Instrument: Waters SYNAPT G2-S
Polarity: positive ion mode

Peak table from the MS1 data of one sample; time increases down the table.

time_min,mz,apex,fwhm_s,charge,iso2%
2.11,118.0654,9.3e3,12,-,-
2.11,157.0838,2.3e3,13,-,-
2.16,437.2348,4.0e4,16,1,-
2.16,415.2528,3.8e3,25,-,-
2.16,197.1282,2.5e3,16,-,-
2.16,116.9681,2.0e3,16,-,-
2.24,349.1828,4.2e4,16,1,-
2.24,481.2602,1.1e4,16,-,-
2.24,215.1256,4.6e3,16,1,-
2.24,225.1099,4.1e3,25,1,-
2.30,151.0330,1.3e4,13,-,-
2.30,525.2866,9.3e3,20,-,-
2.57,209.0785,9.3e3,16,1,-
2.96,239.0892,4.1e3,15,-,-
3.18,273.1671,2.0e3,21,1,-
3.23,241.1046,6.4e3,28,-,-
3.51,208.9440,3.2e3,240,-,-
3.56,239.0891,3.3e3,16,-,-
3.84,268.9105,7.0e3,280,-,-
3.84,151.9226,2.6e3,249,-,-
3.97,195.9124,7.9e3,252,-,-
4.03,185.1151,4.7e3,16,1,-
4.03,218.9282,2.7e3,261,-,-
4.17,236.9387,2.6e3,145,-,-
4.30,179.0639,1.5e5,16,1,-
4.30,136.0217,3.6e3,16,-,-
4.30,549.1824,2.2e3,23,-,-
4.44,211.0940,8.4e3,25,-,-
4.44,227.0592,7.7e3,12,-,-
4.44,283.0497,6.5e3,15,-,-
4.44,198.0340,6.2e3,23,-,-
4.44,430.1277,5.7e3,12,-,-
4.44,320.0008,4.6e3,15,-,-
4.44,233.0760,4.4e3,16,-,-
4.44,139.0070,3.5e3,15,-,-
4.44,243.0313,2.1e3,15,-,-
4.44,140.0685,2.1e3,296,1,-
4.44,155.9874,2.0e3,20,-,-
4.58,255.1204,1.0e4,28,1,-
4.63,137.9878,8.1e3,308,-,-
4.96,130.9667,2.4e3,244,-,-
5.10,190.9335,7.5e3,252,-,-
5.10,167.9175,2.9e3,244,-,-
5.10,250.9000,2.4e3,263,-,-
5.23,152.0168,1.8e4,15,1,-
5.23,233.1152,2.9e3,20,1,-
5.29,233.0790,2.9e3,20,1,-
5.37,112.9562,2.5e3,244,-,-
5.56,755.3664,5.6e3,16,-,-
5.56,755.1180,3.8e3,25,2,-
5.56,192.9486,2.1e3,244,-,-
5.70,233.0786,3.4e3,16,-,-
5.70,245.8946,3.2e3,291,-,-
5.76,714.6974,2.3e3,20,2,-
5.84,725.5209,2.5e3,13,-,-
5.84,227.1760,2.0e3,21,-,-
5.97,715.0335,2.2e3,16,3,-
6.03,748.1295,2.5e3,29,-,-
6.17,793.9661,3.7e3,37,-,-
6.23,269.1355,1.0e5,16,1,-
6.23,229.1432,3.1e4,16,-,-
6.23,849.7385,1.3e4,12,-,-
6.23,813.7966,1.1e4,12,-,-
6.23,849.7823,1.0e4,17,-,-
6.23,847.5535,1.0e4,12,1,-
6.23,812.7470,9.6e3,25,-,-
6.23,849.6923,8.3e3,12,-,-
6.23,813.6603,8.3e3,12,-,-
6.23,847.6035,7.6e3,12,1,-
6.23,813.7061,7.4e3,17,-,-
6.23,812.2722,7.4e3,17,-,-
6.23,812.8358,7.0e3,16,-,-
6.23,848.8697,7.0e3,12,-,-
6.23,849.8338,6.6e3,26,-,-
6.23,849.8718,6.5e3,21,-,-
6.23,810.7901,6.1e3,24,1,93
6.23,847.7803,5.8e3,26,-,-
6.23,849.4178,5.6e3,12,-,-
6.23,848.7910,5.1e3,21,-,-
6.23,848.3231,5.0e3,21,-,-
6.23,171.1014,4.7e3,20,-,-
6.23,846.6423,4.6e3,29,-,-
6.23,849.2409,4.5e3,21,-,-
6.23,814.4016,4.3e3,24,-,-
6.23,847.7319,4.1e3,12,-,-
6.23,848.9586,3.9e3,21,-,-
6.23,811.6603,3.5e3,21,-,-
6.23,847.8659,3.4e3,21,-,-
6.23,814.4788,3.2e3,21,-,-
6.23,849.1917,3.2e3,17,-,-
6.23,847.5083,3.1e3,17,-,-
6.23,848.1878,3.0e3,26,-,-
6.31,813.8812,4.6e3,26,-,-
6.31,849.4468,2.7e3,12,-,-
6.31,811.9210,2.5e3,21,-,-
6.31,811.2208,2.0e3,41,-,-
6.37,849.8212,3.2e3,21,-,-
6.37,823.7398,2.2e3,32,-,-
6.45,703.5714,2.2e3,61,-,-
6.51,828.5493,3.2e3,25,-,-
